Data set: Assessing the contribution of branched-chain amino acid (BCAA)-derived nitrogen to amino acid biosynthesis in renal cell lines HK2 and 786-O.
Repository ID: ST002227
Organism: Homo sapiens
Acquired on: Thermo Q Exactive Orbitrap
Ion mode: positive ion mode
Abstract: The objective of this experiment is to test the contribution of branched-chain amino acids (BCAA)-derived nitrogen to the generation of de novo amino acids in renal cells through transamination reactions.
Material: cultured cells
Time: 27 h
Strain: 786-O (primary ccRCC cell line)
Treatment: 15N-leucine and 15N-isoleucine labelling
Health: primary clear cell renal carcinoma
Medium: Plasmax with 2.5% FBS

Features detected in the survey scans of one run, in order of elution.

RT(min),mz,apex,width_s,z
6.97,389.055,5.6e5,28,-
6.97,664.055,4.4e5,22,-
6.97,556.052,4.3e5,20,1
6.97,723.049,3.7e5,26,-
6.97,79.229,3.5e5,11,-
6.97,445.053,2.8e5,19,-
6.97,344.041,2.7e5,23,-
6.97,504.010,2.5e5,33,-
6.97,724.010,1.9e5,7,-
6.97,604.063,1.9e5,18,-
6.97,207.158,1.7e5,8,-
6.97,138.066,1.5e5,29,-
6.97,420.549,1.4e5,19,-
6.97,548.064,1.4e5,8,-
6.97,392.050,1.4e5,15,-
6.99,554.055,1.1e6,27,-
6.99,605.061,1.0e6,26,1
6.99,118.086,8.8e5,5,-
6.99,287.043,7.2e5,34,-
6.99,609.055,7.0e5,22,-
6.99,550.062,5.8e5,24,-
6.99,656.067,5.3e5,24,-
6.99,505.046,4.4e5,27,-
6.99,654.069,1.6e5,9,-
6.99,341.043,1.6e5,8,-
7.01,495.061,9.9e5,31,-
7.01,179.040,8.7e5,31,-
7.01,658.064,7.7e5,32,-
7.01,555.053,6.8e5,10,-
7.01,611.052,3.3e5,14,-
7.01,181.037,3.0e5,22,-
7.01,419.550,2.0e5,13,-
7.01,549.062,1.5e5,10,-
7.03,162.127,5.7e5,6,-
7.05,157.024,1.9e5,9,-
7.07,177.054,2.2e5,10,-
7.07,512.414,2.0e5,6,-
7.09,118.065,3.0e5,9,-
7.09,91.054,2.5e5,7,-
7.12,119.049,1.0e6,11,-
7.12,147.044,9.9e5,13,-
7.12,98.984,6.5e5,16,-
7.12,226.044,4.8e5,10,-
7.12,333.029,4.7e5,10,-
7.12,223.107,3.5e5,9,-
7.12,156.983,3.1e5,56,-
7.12,162.156,2.9e5,10,-
7.12,390.987,2.5e5,8,-
7.12,262.143,1.3e5,6,-
7.14,162.052,5.6e5,11,-
7.14,261.089,5.0e5,8,-
7.14,162.077,4.3e5,24,-
7.14,313.174,3.9e5,7,-
7.14,174.032,3.9e5,14,-
7.14,316.283,3.3e5,6,-
7.14,164.112,3.2e5,7,-
7.14,158.081,2.5e5,6,-
7.14,121.064,1.1e5,8,-
7.16,165.119,6.9e5,23,-
7.16,118.071,3.2e5,6,-
7.16,256.164,2.7e5,18,-
7.16,85.027,1.2e5,10,-
7.16,128.070,1.0e5,5,-
7.18,172.096,4.4e5,10,-
7.18,106.086,1.1e5,22,-
7.20,162.084,1.0e6,9,-
7.22,139.017,5.0e5,13,-
7.22,91.988,1.2e5,19,-
7.24,394.351,3.2e5,9,-
7.24,85.027,1.5e5,13,-
7.29,98.984,6.4e5,5,-
7.29,100.075,2.9e5,11,-
7.31,103.039,8.9e5,19,-
7.31,123.055,3.5e5,126,-
7.33,193.143,3.7e5,134,-
7.33,89.071,2.4e5,9,-
7.35,174.991,2.5e5,118,-
7.35,444.067,1.4e5,13,-
7.37,98.984,7.2e5,5,-
7.37,162.172,6.4e5,6,-
7.37,526.429,2.9e5,22,-
7.39,147.120,1.9e5,23,-
7.41,157.097,1.9e5,7,-
7.41,139.049,8.8e4,7,-
7.43,88.075,8.1e5,32,-
7.43,217.106,5.1e5,132,-
7.43,346.030,2.5e5,120,-
7.43,380.335,2.5e5,13,-
7.43,452.393,1.9e5,112,-
7.43,94.065,1.3e5,109,-
7.46,160.133,2.4e5,22,-
7.46,101.107,1.3e5,7,-
7.46,162.161,1.1e5,7,-
7.48,172.096,3.0e5,116,-
7.48,570.455,2.7e5,81,-
7.48,89.059,1.6e5,8,-
7.50,162.057,5.7e5,8,-
7.50,130.158,3.6e5,15,-
7.50,424.361,2.8e5,108,-
7.50,270.957,1.6e5,17,-
7.52,98.984,5.6e5,9,-
7.52,198.185,2.2e5,118,-
7.52,142.122,2.0e5,134,-
7.52,204.086,1.9e5,19,-
7.52,88.112,1.6e5,112,-
7.54,144.101,6.6e5,24,-
7.54,232.190,2.9e5,113,-
7.54,99.055,2.6e5,114,-
7.54,264.158,1.7e5,65,-
7.54,270.180,1.3e5,19,-
7.54,215.163,1.0e5,85,-
7.56,136.075,1.0e6,8,-
7.56,257.148,1.7e5,109,-
7.56,162.083,1.5e5,6,-
7.56,406.221,9.7e4,8,-
7.58,332.004,3.2e5,116,-
7.58,139.049,1.5e5,9,-
7.58,80.049,1.2e5,16,-
7.58,111.080,7.7e4,36,-
7.60,162.092,5.4e5,6,-
7.60,350.325,2.0e5,107,-
7.60,212.082,1.2e5,12,-
7.60,170.128,1.0e5,4,-
7.60,155.128,8.8e4,11,-
7.60,343.204,8.5e4,25,-
7.63,163.053,1.8e5,105,-
7.65,118.086,4.3e5,38,-
7.65,251.184,3.6e5,130,-
7.65,298.096,2.4e5,125,-
7.65,128.107,1.4e5,107,-
7.65,147.022,1.2e5,25,-
7.65,462.145,1.2e5,89,-
7.65,220.177,9.7e4,81,-
7.65,183.101,8.8e4,98,-
7.65,137.024,8.0e4,9,-
7.65,571.459,7.9e4,37,-
7.67,302.146,1.6e5,61,-
7.67,275.257,1.4e5,103,-
7.67,392.286,1.2e5,102,-
7.67,87.044,1.1e5,82,-
7.67,112.050,1.0e5,8,-
7.67,200.200,9.9e4,92,-
7.67,268.153,8.6e4,6,-
7.67,147.080,7.7e4,15,-
7.69,136.061,2.9e5,116,-
7.69,145.097,1.8e5,34,-
7.69,139.050,1.2e5,9,-
7.69,250.117,7.8e4,8,-
7.71,239.148,2.0e5,121,-
7.71,430.070,1.8e5,38,-
7.71,383.216,1.1e5,63,-
7.71,304.299,9.2e4,50,-
7.71,104.066,9.1e4,10,-
7.71,248.081,8.1e4,10,-
7.71,109.064,7.9e4,42,-
7.73,98.984,6.5e5,17,-
7.73,390.283,1.3e5,22,-
7.73,496.419,1.2e5,102,-
7.73,156.101,9.8e4,41,-
7.73,104.074,7.9e4,8,-
7.75,198.088,4.9e5,22,-
7.75,332.184,3.8e5,131,-
7.75,342.201,3.4e5,24,-
7.75,556.439,1.3e5,104,-
7.75,148.034,1.1e5,19,-
7.75,104.107,8.4e4,23,-
7.75,292.034,8.2e4,33,-
7.75,260.127,8.0e4,36,-
7.78,247.078,6.1e5,23,-
7.78,246.094,1.7e5,15,-
7.78,250.987,1.2e5,87,-
7.78,162.057,1.0e5,17,-
7.78,106.074,7.7e4,13,-
7.80,139.050,1.4e5,59,-
7.80,105.042,7.9e4,23,-
7.82,432.067,1.6e5,32,-
7.82,115.075,8.2e4,90,-
7.84,166.053,8.2e5,20,-
7.84,280.164,2.4e5,109,-
7.84,408.367,1.7e5,111,-
7.84,170.117,1.4e5,107,-
7.84,109.101,9.8e4,53,-
7.86,136.075,8.4e5,27,-
7.86,188.034,1.4e5,18,-
7.86,300.200,1.3e5,99,-
7.86,149.026,7.6e4,20,-
7.88,170.096,1.1e5,90,-
7.88,483.406,9.3e4,34,-
7.92,166.097,2.5e5,113,-
7.92,262.143,1.9e5,107,-
7.92,191.127,9.0e4,67,-
7.92,204.123,8.8e4,14,-
7.95,146.165,8.1e5,50,-
7.95,88.075,6.8e5,29,-
7.95,102.127,3.8e5,112,-
7.95,116.107,8.7e4,81,-
7.95,270.180,8.7e4,67,-
7.95,154.086,8.3e4,100,-
7.97,140.010,3.5e5,111,-
7.97,212.084,1.7e5,27,-
7.97,128.143,1.0e5,66,-
7.97,212.061,9.3e4,33,-
7.97,230.139,7.6e4,20,-
7.99,98.984,6.2e5,10,-
7.99,148.096,2.3e5,24,-
7.99,343.233,2.2e5,25,-
7.99,191.163,1.9e5,113,-
7.99,172.120,1.1e5,24,-
7.99,527.432,8.0e4,71,-
8.01,277.088,7.2e5,24,1
8.03,136.021,5.5e5,5,-
8.03,269.038,1.8e5,19,-
8.03,291.020,1.1e5,18,-
8.03,612.180,9.8e4,91,-
8.05,253.179,2.2e5,120,-
8.07,175.107,1.0e6,20,1
8.07,242.157,1.6e5,87,-
8.09,162.106,2.0e5,18,-
8.09,197.089,2.0e5,18,-
8.09,231.123,8.6e4,19,-
8.09,311.237,7.7e4,44,-
8.14,127.086,1.8e5,110,-
8.14,225.122,9.8e4,73,-
8.16,371.112,9.3e4,21,-
8.18,174.112,8.0e4,48,-
8.20,332.998,3.0e5,114,-
8.22,187.998,1.3e5,64,-
8.24,130.086,2.2e5,109,-
8.28,84.044,1.1e6,12,-
8.28,190.049,1.5e5,99,-
8.28,338.265,1.0e5,68,-
8.28,189.073,9.4e4,67,-
8.31,241.154,9.9e5,139,-
8.31,98.984,6.4e5,27,-
8.31,88.075,6.4e5,43,-
8.31,252.996,5.6e5,125,-
8.31,309.202,3.7e5,86,1
8.31,405.198,2.6e5,116,-
8.31,128.070,1.6e5,104,-
8.31,164.136,1.0e5,39,-
8.31,145.979,8.8e4,48,-
8.31,162.133,8.8e4,6,-
8.31,215.023,8.1e4,76,-
8.31,210.169,8.1e4,61,-
8.33,180.086,1.4e5,27,-
8.33,364.341,1.3e5,104,-
8.33,228.122,1.2e5,108,-
8.33,144.927,1.1e5,47,-
8.33,350.986,9.0e4,59,-
8.35,136.021,5.9e5,77,-
8.35,348.988,9.2e4,58,-
8.37,234.133,1.6e5,108,-
8.37,202.921,1.2e5,44,-
8.37,152.128,9.1e4,44,-
8.39,234.917,2.7e5,42,-
8.39,335.156,2.3e5,84,-
8.39,344.090,1.9e5,21,-
8.39,165.113,1.5e5,103,-
8.39,413.264,1.2e5,80,-
8.39,316.187,1.1e5,70,-
8.39,102.074,9.3e4,84,-
8.42,276.195,6.1e5,125,-
8.42,168.945,1.7e5,40,-
8.42,171.137,8.6e4,64,-
8.46,263.073,4.0e5,36,-
8.46,240.107,1.5e5,17,-
8.46,223.096,1.2e5,102,-
8.50,98.984,5.9e5,5,-
8.50,198.112,1.3e5,103,-
8.52,136.075,7.7e5,86,-
8.52,274.909,1.3e5,35,-
8.57,254.172,8.6e4,62,-
8.59,98.984,6.0e5,6,-
8.59,226.106,7.7e4,84,-
8.64,147.983,2.2e5,83,-
8.66,203.052,4.6e5,26,-
8.66,310.234,3.4e5,84,-
8.66,244.078,1.5e5,29,-
8.68,112.120,1.3e5,109,-
8.68,168.122,9.1e4,62,-
8.68,157.028,8.5e4,4,-
8.70,269.993,1.1e5,12,-
8.70,129.127,9.9e4,93,-
8.72,98.984,5.9e5,5,-
8.72,212.127,1.7e5,12,-
8.72,105.953,1.5e5,72,-
8.72,129.077,1.1e5,75,-
8.72,120.060,9.7e4,17,-
8.72,221.138,8.1e4,67,-
8.74,279.158,4.7e5,130,-
8.74,289.255,1.5e5,105,-
8.74,251.174,1.5e5,112,-
8.74,199.179,9.5e4,103,-
8.76,233.914,1.1e6,87,-
8.76,164.029,5.2e5,11,-
8.76,305.068,1.7e5,9,-
8.76,173.080,1.1e5,43,-
8.76,88.050,1.0e5,72,-
8.76,120.051,1.0e5,18,-
8.79,262.128,8.5e5,18,1
8.79,375.116,3.7e5,10,-
8.79,129.065,1.2e5,22,-
8.79,306.245,8.7e4,22,-
8.79,212.178,8.6e4,13,-
8.79,209.068,8.6e4,22,-
8.79,186.112,8.1e4,76,-
8.79,158.165,8.0e4,14,-
8.79,168.076,7.8e4,44,-
8.81,406.130,4.3e5,17,-
8.81,260.221,1.7e5,105,-
8.81,101.059,1.5e5,103,-
8.81,120.062,1.3e5,13,-
8.81,439.381,1.1e5,10,-
8.81,158.173,8.9e4,85,-
8.83,275.102,5.5e5,32,-
8.83,237.910,2.3e5,74,-
8.83,311.025,2.0e5,9,-
8.83,227.102,1.3e5,98,-
8.83,142.116,1.2e5,80,-
8.83,155.106,9.4e4,85,-
8.83,419.314,9.2e4,93,-
8.83,658.507,8.7e4,4,-
8.85,385.127,7.5e5,20,-
8.85,88.075,7.2e5,5,-
8.85,193.094,3.8e5,23,-
8.85,316.981,3.0e5,9,-
8.85,344.033,2.5e5,120,-
8.85,125.071,2.4e5,120,-
8.85,358.196,1.8e5,14,-
8.85,448.061,1.7e5,17,-
8.85,193.133,1.3e5,96,-
8.85,528.069,1.3e5,6,-
8.85,270.147,9.1e4,32,-
8.85,406.201,8.3e4,78,-
8.85,98.060,8.1e4,23,-
8.87,445.163,8.6e5,29,1
8.87,381.072,7.9e5,10,1
8.87,161.091,2.4e5,18,-
8.87,441.995,2.1e5,24,-
8.87,386.123,2.0e5,20,-
8.87,463.977,1.7e5,27,-
8.87,446.064,1.6e5,18,-
8.87,211.012,1.6e5,28,-
8.87,139.050,1.6e5,23,-
8.87,274.091,1.5e5,20,-
8.87,212.065,1.3e5,22,-
8.87,121.062,1.3e5,15,-
8.87,610.972,1.0e5,8,-
8.87,292.101,1.0e5,10,-
8.87,158.096,9.0e4,9,-
8.87,171.120,8.3e4,13,-
8.87,348.027,7.9e4,28,-
8.89,233.062,2.6e5,19,-
8.89,212.125,2.2e5,8,-
8.89,245.079,1.8e5,14,-
8.89,212.080,1.8e5,12,-
8.89,306.180,1.5e5,108,-
8.89,277.198,1.4e5,90,-
8.89,120.078,1.2e5,14,-
8.89,323.158,1.1e5,26,-
8.89,189.123,1.1e5,53,-
8.91,315.157,6.2e5,29,-
8.91,126.016,2.9e5,8,-
8.91,90.091,2.1e5,112,-
8.91,310.112,2.0e5,17,-
8.91,427.153,1.8e5,26,-
8.91,229.118,1.4e5,28,-
8.91,180.101,1.2e5,40,-
8.91,596.214,1.1e5,12,-
8.91,237.169,9.6e4,91,-
8.91,150.127,8.9e4,10,-
8.93,88.075,6.1e5,5,-
8.93,359.090,4.8e5,18,-
8.93,189.030,2.2e5,21,-
8.93,283.164,1.6e5,32,-
8.93,97.039,1.4e5,5,-
8.93,143.081,1.4e5,37,-
8.93,692.023,1.2e5,14,-
8.93,614.481,9.8e4,94,-
8.93,149.999,9.1e4,18,-
8.93,256.174,8.8e4,10,-
8.93,126.029,8.4e4,8,-
8.96,127.025,9.7e5,18,-
8.96,108.011,5.0e5,18,-
8.96,126.025,2.6e5,19,-
8.96,248.112,2.2e5,19,-
8.96,331.152,1.1e5,14,-
8.96,401.193,1.1e5,15,-
8.96,382.199,9.3e4,22,-
8.96,168.068,8.9e4,18,-
8.96,308.090,8.4e4,27,-
8.96,546.611,8.2e4,8,-
8.98,127.021,4.0e5,14,-
8.98,420.013,3.8e5,23,-
8.98,545.028,2.2e5,19,-
8.98,212.061,2.1e5,14,-
8.98,126.037,1.2e5,8,-
8.98,246.132,8.8e4,79,-
9.00,484.105,7.7e5,15,1
9.00,128.026,3.0e5,15,-
